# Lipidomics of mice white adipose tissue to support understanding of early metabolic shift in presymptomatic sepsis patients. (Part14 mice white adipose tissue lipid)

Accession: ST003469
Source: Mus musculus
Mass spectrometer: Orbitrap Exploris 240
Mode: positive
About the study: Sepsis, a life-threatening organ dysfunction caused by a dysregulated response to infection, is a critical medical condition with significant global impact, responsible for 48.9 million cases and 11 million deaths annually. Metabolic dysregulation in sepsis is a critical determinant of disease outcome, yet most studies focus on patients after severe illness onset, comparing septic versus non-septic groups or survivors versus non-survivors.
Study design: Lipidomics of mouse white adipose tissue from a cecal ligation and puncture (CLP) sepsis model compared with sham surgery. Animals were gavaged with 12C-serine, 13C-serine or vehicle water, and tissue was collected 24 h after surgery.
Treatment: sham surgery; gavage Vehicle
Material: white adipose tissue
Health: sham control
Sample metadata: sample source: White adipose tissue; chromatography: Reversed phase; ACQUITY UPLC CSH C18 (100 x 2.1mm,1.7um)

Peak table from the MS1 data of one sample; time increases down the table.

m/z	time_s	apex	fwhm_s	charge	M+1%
636.520	344	2.6e6	6	1	46
714.214	344	1.0e6	5	1	60
594.473	344	8.9e5	7	1	54
603.459	344	8.5e5	6	1	40
475.415	344	8.0e5	11	-	-
836.199	346	3.1e6	5	1	82
708.554	346	1.9e6	7	1	48
508.473	347	2.6e6	8	1	36
804.554	347	1.2e6	8	1	49
463.415	348	2.0e6	10	1	34
536.504	348	1.9e6	8	1	41
629.476	348	1.4e6	7	1	41
445.404	348	9.7e5	9	1	31
501.372	348	7.4e5	7	1	37
480.441	349	4.0e6	5	-	-
225.221	349	1.0e6	8	1	19
682.481	349	2.2e6	7	1	45
485.397	349	1.9e6	7	1	35
954.244	349	8.4e5	6	1	95
968.260	350	3.0e6	6	1	92
689.560	350	2.5e6	7	1	51
940.228	350	1.6e6	7	1	85
522.488	350	1.5e6	8	1	37
570.474	350	1.2e6	7	1	36
510.488	350	7.3e5	12	1	33
405.373	351	2.6e6	6	1	29
433.404	351	1.3e6	10	1	29
487.376	351	9.2e5	5	1	37
482.422	351	9.1e5	5	1	33
538.484	351	8.1e5	7	1	35
672.518	351	1.3e6	10	1	40
670.479	351	9.1e5	5	1	43
371.101	352	2.2e6	7	1	35
654.247	352	1.3e6	5	1	66
510.452	352	8.9e5	6	1	35
445.120	352	7.9e5	7	1	34
596.489	353	6.6e6	6	1	40
652.551	353	4.4e6	7	1	44
601.444	353	2.9e6	6	1	44
638.536	353	1.7e6	7	1	50
